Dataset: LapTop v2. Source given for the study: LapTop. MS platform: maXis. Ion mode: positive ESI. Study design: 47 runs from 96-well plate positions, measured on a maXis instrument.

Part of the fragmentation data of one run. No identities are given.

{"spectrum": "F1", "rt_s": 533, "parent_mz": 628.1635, "peakList": [[625.5222, 999], [211.1107, 938], [624.5148, 895], [625.0349, 521], [608.7213, 513], [213.1347, 504], [263.1352, 469], [604.1272, 460], [626.5141, 460], [624.9753, 452], [347.2337, 443], [179.1177, 434], [217.1071, 434], [313.1590, 426], [393.0233, 426], [125.1078, 417], [258.9135, 400], [322.0864, 400], [354.9214, 400], [397.4076, 400], [583.1584, 400], [226.9652, 391], [421.0189, 391], [516.4084, 391], [609.4722, 391], [342.2426, 382], [624.6669, 374]]}

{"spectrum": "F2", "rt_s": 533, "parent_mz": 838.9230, "peakList": [[226.9685, 999], [158.9759, 580], [362.9497, 400], [836.6738, 342], [265.9867, 290], [129.9987, 287], [803.9543, 277], [585.3901, 251], [430.9529, 245], [294.9732, 229], [307.1737, 229], [193.0947, 180], [316.0302, 164], [329.2350, 164], [835.6251, 164], [319.2163, 161], [806.6083, 161], [836.1538, 161], [403.2845, 158], [417.2611, 158], [837.2732, 158], [191.1212, 155], [379.3073, 155], [415.2690, 155], [476.2512, 155], [369.2471, 151], [802.2484, 151], [487.3380, 148], [497.9444, 148], [555.4832, 148], [700.5198, 148], [806.1452, 148], [394.6888, 145], [429.3428, 145]]}

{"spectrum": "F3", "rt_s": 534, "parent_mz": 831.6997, "peakList": [[829.6378, 999], [226.9684, 764], [828.7294, 750], [827.7292, 678], [698.5460, 550], [254.1202, 457], [828.6848, 457], [829.2950, 435], [829.9601, 435], [689.5315, 407], [173.1663, 393], [752.6123, 393], [829.1157, 385], [282.9731, 378], [568.7363, 371], [797.4903, 371], [353.2599, 364], [372.2682, 364], [671.5463, 364], [545.4985, 357], [631.4848, 350], [249.0890, 342], [485.3251, 342], [691.5522, 342], [287.1263, 335], [299.2064, 335], [407.2438, 335], [353.2225, 328], [380.1443, 328], [525.3995, 328], [636.7529, 328], [769.5754, 328], [827.6122, 328], [159.9849, 321], [231.1152, 321], [273.1974, 321]]}

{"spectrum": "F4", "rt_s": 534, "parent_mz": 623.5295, "peakList": [[211.0937, 999], [396.3718, 222], [395.3688, 203], [133.0990, 135], [121.0973, 132], [199.1492, 132], [161.1372, 126], [621.4980, 114], [621.4414, 102], [620.4625, 98], [212.0979, 97], [226.9456, 97], [147.1168, 85], [316.3036, 83], [49.9505, 82], [97.0983, 82], [157.1063, 82], [191.1791, 80], [428.2848, 75], [149.1344, 73], [272.1527, 73], [107.8955, 70], [156.1481, 70], [201.1574, 70], [233.1586, 70], [126.8379, 69], [146.1071, 69], [131.0787, 67], [143.0871, 67], [242.2051, 67], [621.9115, 67], [140.0869, 66], [448.3122, 66], [312.2917, 64], [402.4796, 64], [570.0587, 64]]}

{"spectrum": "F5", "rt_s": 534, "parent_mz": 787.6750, "peakList": [[226.9539, 999], [785.5464, 837], [784.5608, 581], [531.2946, 518], [783.7145, 518], [785.6208, 512], [501.2711, 506], [158.9589, 481], [784.3632, 437], [503.2857, 412], [755.5103, 412], [685.4716, 387], [223.1392, 375], [267.0885, 368], [784.8552, 368], [186.0667, 362], [529.3181, 362], [776.1334, 356], [319.1924, 350], [540.7896, 350], [357.1609, 343], [526.3120, 343], [327.1857, 331], [465.8140, 325], [784.6161, 325], [751.7624, 318], [548.4420, 312], [568.3034, 312], [265.9879, 306], [504.2960, 306], [381.1864, 300], [178.0872, 293], [592.3788, 293], [169.0806, 287], [266.1047, 287], [287.0896, 287]]}

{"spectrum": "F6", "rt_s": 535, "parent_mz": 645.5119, "peakList": [[233.0763, 999], [333.1739, 287], [361.1988, 248], [643.4514, 248], [234.0754, 229], [389.2282, 221], [187.1478, 207], [345.2028, 183], [163.1578, 172], [222.1037, 158], [364.2593, 153], [211.0958, 150], [157.1088, 147], [253.1736, 145], [194.0022, 142], [609.4149, 142], [119.0924, 139], [451.2141, 136], [371.2203, 134], [594.8837, 134], [252.8731, 131], [269.2214, 131], [334.1711, 131], [642.5472, 131], [333.2092, 128], [642.4161, 128], [643.2178, 126], [131.0855, 123], [235.0877, 123], [283.1570, 123], [346.2050, 123], [621.7293, 123], [643.9457, 123], [313.1216, 120], [371.1513, 120], [408.4377, 120]]}

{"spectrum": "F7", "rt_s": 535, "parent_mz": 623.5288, "peakList": [[211.0939, 999], [395.3651, 271], [159.1138, 191], [396.3701, 152], [145.0980, 146], [621.4962, 131], [340.3499, 111], [621.4156, 105], [187.1481, 99], [199.1457, 92], [212.0953, 92], [221.2218, 85], [147.8214, 78], [257.1094, 78], [134.1151, 76], [117.0808, 75], [147.1259, 75], [146.1085, 72], [245.2322, 72], [121.1018, 69], [283.2404, 69], [620.4278, 69], [137.1326, 68], [327.8700, 68], [535.3889, 68], [95.0837, 67], [343.1805, 67], [133.1049, 66], [202.1772, 64], [111.1168, 63], [217.9510, 63], [619.7733, 63], [284.9967, 62], [605.4576, 62], [99.0441, 61], [288.1442, 61]]}

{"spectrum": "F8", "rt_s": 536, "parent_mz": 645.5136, "peakList": [[233.0751, 999], [389.2344, 319], [333.1703, 223], [643.4730, 214], [390.2260, 192], [643.5184, 173], [387.2194, 166], [552.8243, 158], [131.0902, 156], [61.9442, 144], [146.9498, 134], [211.0980, 134], [491.3129, 134], [185.0701, 132], [303.1718, 132], [142.9732, 130], [149.1031, 130], [291.2105, 125], [305.1437, 125], [642.7901, 122], [145.0996, 120], [222.2404, 120], [236.2419, 120], [515.2900, 120], [543.3970, 120], [170.0623, 118], [237.1107, 118], [387.2575, 118], [607.8803, 118], [144.0953, 115], [320.8649, 115], [575.8189, 115], [361.2022, 113], [361.2468, 113], [121.1007, 110], [183.7981, 110]]}

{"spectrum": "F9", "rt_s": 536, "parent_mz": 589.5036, "peakList": [[305.1727, 999], [306.1765, 331], [586.9020, 331], [587.4730, 160], [587.5472, 150], [158.9714, 142], [280.1537, 139], [302.1879, 134], [253.1265, 131], [301.2381, 131], [565.3879, 131], [184.8888, 128], [334.2123, 128], [333.2103, 125], [119.0904, 123], [191.0666, 123], [522.4786, 123], [568.4835, 115], [284.9833, 112], [291.1732, 112], [348.1842, 112], [564.8915, 110], [198.0813, 107], [347.2238, 107], [133.1015, 104], [216.9188, 104], [257.1413, 104], [303.1859, 104], [404.4014, 104], [475.3392, 104], [233.1134, 102], [303.1497, 102], [365.1274, 102], [249.1590, 99], [536.6181, 99], [574.5789, 99]]}

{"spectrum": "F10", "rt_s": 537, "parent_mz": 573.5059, "peakList": [[411.3603, 999], [261.1474, 843], [412.3629, 531], [262.1482, 455], [130.0795, 174], [108.0572, 169], [413.3554, 151], [134.1058, 148], [570.3931, 148], [93.0831, 146], [148.1291, 143], [157.1071, 141], [175.1125, 138], [571.0665, 138], [570.7181, 136], [151.0794, 133], [505.3418, 131], [147.1192, 128], [201.1669, 126], [335.2249, 126], [225.1588, 123], [149.1425, 121], [155.0674, 118], [163.1115, 118], [190.9107, 118], [258.9819, 118], [553.3922, 118], [215.0172, 116], [275.2762, 116], [571.5201, 116], [233.9621, 113], [571.4322, 113], [251.1224, 111], [156.8230, 108], [203.1432, 108], [299.2028, 108]]}

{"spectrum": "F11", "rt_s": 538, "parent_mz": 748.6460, "peakList": [[745.5233, 999], [745.1758, 962], [744.5694, 770], [709.3802, 755], [744.8333, 586], [744.8797, 488], [747.0322, 368], [158.9639, 360], [744.6441, 308], [606.4077, 282], [746.5187, 263], [711.3876, 252], [433.2380, 240], [445.2755, 237], [724.4683, 222], [265.9698, 210], [149.0235, 203], [683.5061, 203], [712.3990, 203], [714.4142, 203], [379.0753, 199], [460.3049, 199], [710.3915, 199], [203.0808, 195], [516.8548, 195], [646.7511, 195], [433.3306, 192], [437.2346, 192], [297.1426, 184], [338.2939, 184], [351.2124, 184], [310.7104, 180], [349.1954, 177], [397.2787, 177], [690.0695, 177]]}

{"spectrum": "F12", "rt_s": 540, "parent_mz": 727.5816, "peakList": [[685.4404, 999], [725.5038, 583], [723.5770, 528], [593.4612, 438], [725.9935, 438], [158.9632, 416], [546.5332, 412], [725.1435, 379], [686.4287, 325], [725.3104, 325], [725.8403, 277], [724.7753, 273], [725.6605, 273], [698.9881, 262], [725.5966, 255], [698.4888, 248], [427.1936, 241], [657.4791, 237], [642.7278, 233], [723.5145, 233], [658.4528, 226], [217.1983, 219], [709.2253, 219], [253.1215, 215], [573.4554, 215], [724.4780, 215], [494.2996, 211], [525.9551, 208], [654.4719, 200], [675.7076, 200], [686.8253, 200]]}

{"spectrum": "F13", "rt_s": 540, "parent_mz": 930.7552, "peakList": [[927.6841, 999], [226.9524, 758], [928.6594, 593], [928.5834, 510], [362.9195, 489], [158.9660, 468], [566.8953, 441], [928.1990, 406], [226.9860, 386], [221.7556, 372], [233.0691, 358], [350.9633, 358], [351.0899, 358], [365.1293, 351], [875.5488, 351], [305.2460, 338], [323.9586, 338], [687.5048, 338], [207.0993, 331], [227.9480, 331], [342.2486, 331], [702.8649, 331], [899.8445, 331], [119.8757, 324], [417.2240, 324], [488.8867, 317], [791.2845, 317], [808.6353, 317], [864.6561, 317], [905.6158, 317], [276.1252, 310], [288.1321, 310], [603.4379, 310], [177.1687, 303], [261.1440, 303], [352.9034, 303]]}

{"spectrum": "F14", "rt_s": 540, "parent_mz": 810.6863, "peakList": [[226.9531, 999], [265.9638, 809], [529.3149, 528], [728.5161, 507], [555.3580, 500], [745.8524, 429], [808.8898, 429], [105.0666, 408], [250.1941, 408], [807.5483, 408], [807.5987, 387], [673.4352, 380], [739.5227, 380], [808.2225, 373], [575.0157, 366], [427.3046, 359], [501.3853, 359], [233.1211, 352], [232.1440, 345], [727.5074, 345], [778.5322, 345], [784.1741, 345], [392.0979, 338], [430.9461, 338], [439.8046, 338], [158.9656, 331], [198.0096, 331], [501.2646, 331], [657.4493, 331], [491.9062, 324], [647.2832, 324], [720.5354, 324], [755.6708, 324], [768.6652, 324], [809.0439, 324], [279.1669, 317]]}

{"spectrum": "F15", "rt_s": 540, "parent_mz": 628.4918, "peakList": [[626.4888, 999], [626.5282, 759], [624.9366, 739], [625.4445, 719], [226.9484, 709], [609.3696, 659], [623.6985, 649], [197.9788, 610], [626.4402, 610], [149.0941, 589], [626.8311, 579], [143.1023, 569], [545.3856, 569], [592.4021, 550], [347.2441, 540], [129.9912, 529], [273.0969, 529], [152.0809, 519], [443.4653, 519], [561.4117, 519], [123.8621, 509], [625.0599, 509], [289.1374, 500], [195.0935, 490], [609.5220, 490], [150.9430, 480], [311.3071, 469], [401.9398, 469], [335.1854, 460], [551.6169, 460], [625.9355, 460]]}

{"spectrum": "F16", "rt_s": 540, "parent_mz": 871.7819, "peakList": [[226.9526, 999], [869.6040, 631], [566.8843, 626], [869.6545, 583], [430.9128, 569], [868.6245, 406], [587.3599, 349], [605.9337, 349], [812.3774, 339], [265.9642, 334], [869.0590, 306], [813.3809, 301], [144.0721, 272], [362.9228, 258], [868.7090, 253], [870.1232, 253], [158.9621, 244], [498.9091, 244], [867.7287, 244], [505.3739, 239], [254.2744, 234], [836.2358, 234], [401.9383, 229], [712.4713, 229], [749.5717, 229], [867.6555, 229], [411.0124, 225], [508.9879, 225], [256.9736, 220], [327.0383, 220], [527.4109, 220], [673.9015, 220], [686.9868, 220]]}

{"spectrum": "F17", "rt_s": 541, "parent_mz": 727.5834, "peakList": [[685.4395, 999], [686.4360, 926], [725.9956, 741], [725.4979, 713], [158.9595, 662], [724.5709, 651], [723.5837, 634], [725.5746, 634], [707.1630, 584], [706.4739, 578], [724.1444, 573], [706.1501, 500], [659.4691, 494], [706.8111, 483], [418.2275, 477], [724.4886, 449], [415.2166, 432], [717.9589, 426], [197.9730, 399], [725.6810, 399], [362.9322, 393], [725.1311, 393], [661.4799, 371], [262.2085, 365], [724.7097, 365], [725.0184, 359], [471.2659, 348], [618.4498, 348], [667.7958, 348], [709.5014, 348], [108.0841, 342], [708.7759, 342], [574.3621, 337], [705.8032, 337], [241.0106, 331], [657.3080, 331]]}

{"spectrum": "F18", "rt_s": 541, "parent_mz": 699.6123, "peakList": [[226.9523, 999], [158.9615, 903], [391.2489, 417], [417.2329, 331], [415.2174, 242], [697.5303, 212], [90.9866, 205], [294.9444, 205], [569.3596, 202], [532.8314, 189], [217.0779, 185], [361.2635, 185], [90.9733, 179], [159.9665, 175], [149.1037, 172], [629.2924, 169], [418.2641, 162], [396.4606, 159], [582.7852, 159], [693.2601, 159], [99.0445, 156], [189.0689, 156], [444.2595, 156], [668.4435, 156], [696.9668, 156], [414.9602, 149], [243.0676, 146], [245.1585, 146], [330.2413, 146], [401.2292, 146], [415.2924, 146], [173.1289, 142]]}

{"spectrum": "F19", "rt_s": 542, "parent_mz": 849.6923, "peakList": [[847.6428, 999], [782.5928, 591], [158.9668, 523], [265.9722, 510], [779.5775, 510], [645.4525, 503], [826.2307, 483], [846.7059, 476], [780.5595, 442], [782.5371, 442], [847.5945, 421], [846.6106, 394], [818.0316, 387], [129.9871, 381], [199.0236, 381], [366.1632, 381], [809.7603, 381], [226.9566, 374], [401.9435, 367], [822.8731, 367], [847.0374, 367], [740.4471, 360], [197.0871, 353], [365.2050, 353], [564.1049, 353], [758.1774, 353], [845.6295, 353], [56.0310, 347], [316.1887, 347], [802.0884, 347], [134.1042, 340], [175.1679, 340], [334.9449, 340], [415.2884, 340], [577.8989, 340], [104.0944, 333]]}

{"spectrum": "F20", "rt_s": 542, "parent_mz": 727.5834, "peakList": [[725.5550, 999], [685.4315, 687], [226.9544, 615], [725.9922, 605], [417.2249, 586], [725.4885, 567], [158.9666, 523], [724.5630, 456], [659.4681, 442], [686.4322, 437], [723.9871, 427], [707.1468, 379], [724.1359, 370], [725.6453, 370], [706.7992, 360], [724.2609, 355], [706.1378, 351], [701.8455, 327], [724.9937, 307], [293.1383, 303], [705.7915, 298], [362.9240, 293], [474.9283, 293], [694.4907, 293], [711.5139, 283], [199.9865, 279], [688.4916, 279], [704.4435, 279], [705.8338, 279], [724.7552, 279], [684.5683, 274], [723.8261, 274]]}

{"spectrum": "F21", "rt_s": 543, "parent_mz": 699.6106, "peakList": [[226.9515, 999], [417.2262, 577], [158.9637, 555], [265.9661, 389], [699.6132, 343], [419.2283, 317], [415.2014, 285], [668.9664, 267], [696.7079, 231], [151.9603, 224], [418.2217, 224], [695.7425, 224], [401.2273, 220], [561.8812, 213], [456.7528, 206], [563.3764, 206], [362.9270, 202], [402.2318, 202], [557.3746, 202], [90.9748, 198], [384.9746, 198], [194.1524, 195], [680.8429, 191], [684.9534, 191], [221.9178, 188], [260.1896, 188], [302.1885, 188], [345.2005, 180], [223.1073, 177], [417.2998, 177], [213.9655, 173], [216.9134, 173], [696.6635, 173], [321.2325, 170], [603.2961, 170], [636.5147, 170]]}

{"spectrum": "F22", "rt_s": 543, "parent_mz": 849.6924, "peakList": [[847.6354, 999], [265.9572, 986], [847.5857, 738], [847.5962, 693], [846.5607, 484], [804.5720, 439], [226.9532, 433], [437.8286, 433], [846.6213, 407], [779.5618, 388], [802.0977, 382], [129.9863, 369], [219.0625, 356], [828.8567, 350], [561.3675, 325], [827.4066, 325], [715.0828, 318], [796.5656, 318], [171.1145, 312], [367.1752, 312], [392.2108, 305], [659.9449, 305], [845.6215, 305], [338.1945, 299], [381.2459, 299], [845.2220, 299], [158.9632, 293], [591.3497, 293], [215.9041, 286], [791.1868, 286], [812.3237, 286], [415.2347, 280], [562.1688, 280], [648.4565, 280], [763.4802, 280], [810.1884, 280]]}

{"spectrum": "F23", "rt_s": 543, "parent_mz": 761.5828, "peakList": [[727.5070, 999], [728.0096, 831], [728.5060, 456], [759.5515, 289], [757.5798, 230], [758.5803, 204], [757.5414, 192], [758.5497, 166], [729.0110, 165], [758.6479, 162], [226.9540, 135], [759.9819, 135], [729.5021, 104], [729.2231, 103], [740.5048, 100], [430.9116, 95], [534.8746, 95], [130.0112, 94], [474.2828, 94], [728.1488, 94], [712.2195, 89], [720.7359, 89], [713.4938, 88], [637.0818, 83], [735.7991, 83], [729.5660, 82], [129.0516, 79], [718.9913, 79], [755.6683, 79], [352.9356, 77], [447.3164, 77], [633.8635, 77], [719.4979, 76], [415.3036, 74], [724.9595, 74], [760.0697, 74]]}

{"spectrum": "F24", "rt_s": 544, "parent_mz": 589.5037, "peakList": [[587.4186, 999], [280.7728, 560], [105.0702, 540], [546.4471, 520], [255.1587, 500], [504.3618, 500], [320.9684, 489], [587.5540, 479], [587.7912, 479], [214.1136, 448], [313.2701, 448], [389.2544, 448], [587.8442, 428], [347.2241, 418], [436.2858, 418], [586.3987, 418], [215.0311, 408], [263.0906, 408], [344.2919, 408], [427.2616, 408], [505.3404, 408], [252.8810, 397], [158.9590, 387], [181.0855, 387], [318.1779, 387], [331.2129, 387], [447.2949, 377], [491.1326, 377], [549.3983, 367], [570.4494, 357], [571.3854, 357], [333.2046, 347], [334.2053, 347]]}

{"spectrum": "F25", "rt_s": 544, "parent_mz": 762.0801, "peakList": [[727.5073, 999], [728.0099, 546], [728.5125, 314], [759.5511, 225], [759.5422, 196], [760.5370, 185], [759.5775, 152], [184.0760, 113], [729.0126, 113], [758.5837, 98], [726.4772, 83], [728.5759, 81], [735.4908, 77], [716.7634, 74], [743.7109, 74], [726.9933, 73], [409.1944, 71], [158.9640, 70], [758.4844, 70], [409.2749, 66], [620.4273, 65], [353.0757, 64], [447.2654, 64], [645.6018, 64], [743.4794, 62], [760.1840, 62], [109.0867, 61], [495.1687, 61], [738.4924, 61], [151.0667, 60], [226.1260, 60], [674.1652, 60], [745.0898, 60], [641.5207, 59], [741.8358, 59], [759.4133, 59]]}

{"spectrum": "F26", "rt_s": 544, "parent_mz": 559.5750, "peakList": [[557.4397, 999], [121.0997, 551], [273.1548, 540], [282.2809, 469], [217.0860, 459], [248.0869, 459], [276.1967, 459], [197.9779, 448], [277.2023, 438], [281.3028, 428], [119.0905, 418], [216.9278, 418], [233.1165, 418], [384.3970, 418], [275.1699, 408], [378.3119, 408], [196.1216, 387], [216.9659, 377], [277.1709, 377], [525.1960, 377], [235.1339, 367], [271.2650, 367], [301.1899, 367], [184.8836, 357], [427.6563, 357], [107.9618, 347], [227.8997, 336], [417.2343, 336], [522.3425, 336], [264.1561, 326], [432.3241, 326], [475.3915, 326], [333.1918, 316], [367.1176, 316], [357.2406, 306]]}

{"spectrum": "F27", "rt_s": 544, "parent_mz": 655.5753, "peakList": [[226.9429, 999], [653.5079, 971], [589.4443, 871], [338.1247, 756], [545.3693, 742], [473.8017, 728], [651.4507, 728], [385.2318, 699], [401.2686, 685], [399.2158, 671], [456.2764, 671], [305.2169, 657], [401.2260, 657], [215.0924, 642], [265.9823, 642], [631.4171, 642], [129.9816, 628], [502.1314, 614], [540.8555, 614], [653.3809, 614], [263.1325, 599], [197.0808, 585], [427.3562, 585], [576.0723, 585], [609.4212, 585], [652.5120, 585], [389.2427, 571], [412.2532, 571], [345.2136, 557], [520.4128, 557], [609.5145, 557]]}

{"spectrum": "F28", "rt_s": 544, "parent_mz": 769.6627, "peakList": [[226.9500, 999], [430.9168, 570], [767.5989, 340], [362.9203, 333], [566.8901, 274], [498.8971, 249], [767.5564, 244], [294.9417, 234], [485.2979, 222], [634.8732, 217], [745.5037, 202], [197.9723, 195], [265.9622, 195], [765.5339, 170], [734.4989, 168], [752.2385, 158], [362.9612, 155], [158.9652, 153], [727.1878, 150], [317.1501, 146], [441.4025, 143], [766.5502, 143], [767.0569, 143], [738.5248, 131], [755.2575, 131], [458.0026, 128], [749.8406, 128], [213.0093, 126], [737.9845, 123], [431.9314, 121], [749.4922, 121], [399.1801, 118], [524.9135, 118], [638.8491, 118], [728.0081, 118], [746.1913, 118]]}

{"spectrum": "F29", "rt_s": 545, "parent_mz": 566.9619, "peakList": [[226.9489, 999], [158.9641, 433], [362.9251, 329], [564.4038, 303], [553.1240, 182], [563.4318, 162], [294.9428, 153], [216.8224, 120], [564.3391, 112], [529.3924, 100], [230.9780, 99], [260.0931, 99], [565.3741, 99], [564.8909, 95], [498.9016, 93], [295.0203, 89], [430.9010, 89], [479.8199, 89], [565.4505, 89], [536.3835, 85], [120.9859, 83], [337.0943, 83], [367.1710, 83], [481.2671, 83], [266.9558, 81], [335.1038, 81], [564.7217, 81], [225.2209, 79], [430.9525, 77], [563.8478, 77], [357.1655, 75], [524.2668, 75]]}

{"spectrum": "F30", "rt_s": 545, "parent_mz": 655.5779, "peakList": [[653.4368, 999], [184.8811, 911], [265.9602, 736], [226.9464, 714], [361.2816, 692], [65.9091, 681], [373.2473, 637], [362.9466, 626], [653.0870, 615], [486.8284, 604], [369.2473, 582], [171.0599, 560], [624.4138, 560], [375.2116, 549], [375.2592, 549], [428.3028, 549], [455.3304, 549], [120.8549, 538], [301.2145, 538], [347.0689, 538], [355.1470, 538], [181.9457, 527], [225.1084, 527], [246.1491, 527], [373.2089, 527], [652.9419, 527], [294.9353, 516], [343.2821, 516], [107.9661, 505], [241.1117, 494], [379.3188, 494], [625.9085, 483], [653.5158, 483], [399.2680, 472], [497.1450, 472], [249.1570, 461]]}

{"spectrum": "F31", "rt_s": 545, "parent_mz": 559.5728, "peakList": [[277.1861, 999], [149.0184, 805], [430.2928, 777], [376.9677, 722], [263.1942, 708], [214.2099, 694], [233.1164, 666], [381.8869, 666], [217.0716, 652], [301.1904, 638], [346.2877, 624], [557.3967, 624], [557.5062, 624], [353.2234, 597], [158.9667, 569], [200.9608, 569], [335.1188, 555], [265.9597, 527], [410.3664, 527], [226.9462, 514], [518.3425, 514], [216.9222, 472], [273.1519, 472], [481.5165, 472], [553.8920, 472], [498.9467, 458], [532.3529, 458], [233.0350, 416], [348.1812, 416], [386.9945, 416], [277.2292, 402], [357.2299, 402], [537.4210, 389]]}

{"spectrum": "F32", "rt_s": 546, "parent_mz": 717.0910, "peakList": [[226.9517, 999], [715.5389, 970], [713.5618, 807], [173.1559, 623], [713.5156, 602], [714.5422, 593], [214.1537, 568], [714.4697, 418], [397.2770, 414], [713.6285, 389], [715.0261, 359], [575.4169, 334], [445.3132, 313], [429.2869, 288], [681.9592, 288], [577.6779, 284], [176.0609, 259], [371.2458, 251], [447.9027, 242], [297.1627, 238], [401.9800, 238], [188.9837, 230], [686.2761, 226], [693.7090, 221], [135.0035, 217], [267.1674, 213], [349.2544, 213], [82.9802, 209], [129.9899, 209], [619.4479, 209], [708.8539, 209], [369.2625, 205], [243.1853, 201], [671.7313, 201]]}

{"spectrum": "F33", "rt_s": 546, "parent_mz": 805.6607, "peakList": [[803.5833, 999], [226.9529, 891], [430.9155, 866], [802.6043, 763], [804.0930, 666], [265.9645, 645], [803.0825, 630], [801.6034, 615], [802.0939, 497], [802.8888, 461], [158.9627, 420], [469.9186, 394], [362.9250, 379], [401.9346, 353], [129.9954, 343], [579.3519, 333], [673.8874, 333], [712.4851, 323], [745.1824, 307], [759.4615, 307], [801.5461, 307], [279.1960, 287], [323.1672, 287], [294.9453, 282], [226.9913, 277], [632.4327, 277], [786.7577, 277], [802.2521, 271], [607.1807, 261], [721.5264, 256], [740.4942, 251], [755.2695, 251], [771.5435, 251], [728.5059, 246], [774.5245, 246], [796.5602, 246]]}

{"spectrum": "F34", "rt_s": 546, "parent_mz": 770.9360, "peakList": [[226.9513, 999], [158.9643, 433], [362.9258, 420], [767.5947, 318], [767.5599, 311], [129.9911, 308], [745.5120, 288], [261.1496, 275], [489.2797, 271], [485.2822, 265], [727.5129, 251], [745.1804, 248], [486.2906, 225], [728.0145, 225], [744.8363, 218], [719.4874, 208], [348.1924, 199], [768.6382, 199], [469.2942, 195], [744.5388, 195], [768.0757, 195], [265.9647, 192], [302.1263, 189], [724.1248, 189], [226.9015, 185], [452.9826, 185], [514.3130, 182], [707.5852, 182], [748.8347, 182], [275.8568, 179], [363.2322, 179], [515.3056, 179], [631.4445, 175], [169.0838, 172], [273.1763, 172], [660.9830, 172]]}

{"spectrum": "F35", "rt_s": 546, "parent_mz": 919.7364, "peakList": [[226.9518, 999], [917.6874, 741], [265.9618, 594], [918.1802, 506], [916.6660, 494], [810.6059, 458], [243.9399, 429], [917.6034, 411], [890.1697, 400], [223.9249, 382], [283.2175, 358], [916.6191, 358], [852.6093, 353], [565.9944, 341], [362.2234, 335], [351.1858, 329], [237.9724, 317], [889.6577, 317], [227.9270, 311], [279.1600, 306], [349.2024, 306], [225.8543, 300], [341.9460, 300], [558.2906, 300], [861.6448, 300], [198.0929, 294], [248.1029, 294], [327.2372, 294], [348.2703, 294], [663.2544, 294], [283.9576, 288], [331.9919, 282], [363.3104, 282], [748.0513, 282], [917.3513, 282], [158.9622, 276]]}

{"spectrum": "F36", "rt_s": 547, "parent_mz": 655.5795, "peakList": [[226.9531, 999], [403.2551, 601], [345.2041, 541], [653.4504, 503], [477.9187, 466], [352.9019, 458], [237.7883, 420], [652.4913, 413], [211.1301, 406], [653.7793, 406], [121.0933, 391], [362.9281, 383], [350.0313, 375], [486.3193, 368], [613.4833, 368], [613.6311, 368], [624.9385, 368], [483.2982, 360], [226.1053, 345], [249.1144, 338], [353.3279, 338], [586.4955, 338], [598.9568, 330], [129.9840, 323], [265.9629, 323], [293.1348, 323], [338.1063, 315], [347.2133, 315], [269.1732, 308], [385.8959, 308], [589.4272, 308], [622.2073, 300], [488.3254, 293], [504.2909, 293], [549.2869, 293], [601.4561, 293]]}

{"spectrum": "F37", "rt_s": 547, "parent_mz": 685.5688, "peakList": [[401.2309, 999], [402.2385, 503], [431.2845, 331], [682.5276, 327], [683.5065, 289], [226.9515, 251], [683.4781, 231], [427.3088, 220], [327.0716, 214], [666.7872, 214], [683.5515, 214], [371.2368, 190], [602.4123, 190], [454.2996, 179], [681.5429, 179], [239.9704, 176], [403.2591, 176], [618.4383, 172], [667.7838, 172], [682.4522, 172], [179.0762, 165], [301.2178, 165], [362.9409, 165], [129.9885, 162], [544.3903, 158], [682.9778, 158], [373.2426, 155], [158.9591, 152], [268.9677, 152], [311.2955, 152], [575.3952, 152], [597.1235, 152], [619.5218, 152], [683.4498, 152], [233.0827, 148]]}

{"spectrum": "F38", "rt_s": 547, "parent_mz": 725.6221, "peakList": [[723.5244, 999], [706.8269, 753], [417.2245, 634], [563.3763, 626], [685.4272, 626], [155.0614, 611], [723.5941, 604], [686.4541, 589], [706.1605, 574], [213.1075, 567], [656.4654, 567], [158.9641, 544], [723.6964, 507], [721.5685, 492], [690.3817, 425], [698.7037, 425], [719.6311, 417]]}

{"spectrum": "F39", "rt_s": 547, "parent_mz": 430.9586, "peakList": [[226.9486, 999], [158.9648, 824], [429.3083, 196], [129.9953, 161], [310.2823, 130], [365.1378, 111], [283.9273, 106], [212.1079, 99], [205.0405, 94], [311.2989, 94], [312.2821, 92], [316.7432, 92], [300.2695, 90], [373.2010, 90], [390.1105, 90], [341.7399, 87], [429.2455, 87], [159.9711, 85], [365.1888, 85], [227.9570, 83], [428.3149, 80], [429.3568, 80], [217.0803, 78], [311.0078, 78], [371.1639, 71], [345.9361, 68], [349.0647, 68], [129.9795, 66], [227.8309, 64], [345.2189, 64], [354.2966, 64], [294.9386, 61]]}

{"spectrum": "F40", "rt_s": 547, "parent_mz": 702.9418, "peakList": [[226.9518, 999], [362.9244, 386], [158.9645, 314], [633.5116, 254], [430.9135, 251], [699.4888, 193], [699.9941, 181], [365.1346, 174], [700.5220, 172], [419.2384, 140], [417.2252, 138], [698.9867, 128], [347.2177, 120], [699.6137, 109], [498.9138, 106], [686.8124, 102], [303.2298, 99], [365.2876, 99], [160.9661, 96], [633.4329, 92], [670.4463, 92], [400.9464, 89], [628.0891, 89], [701.0500, 89], [173.1572, 87], [307.1379, 87], [624.3222, 85], [697.4638, 85], [265.9669, 84], [267.1543, 84], [336.2809, 84], [668.4498, 84]]}
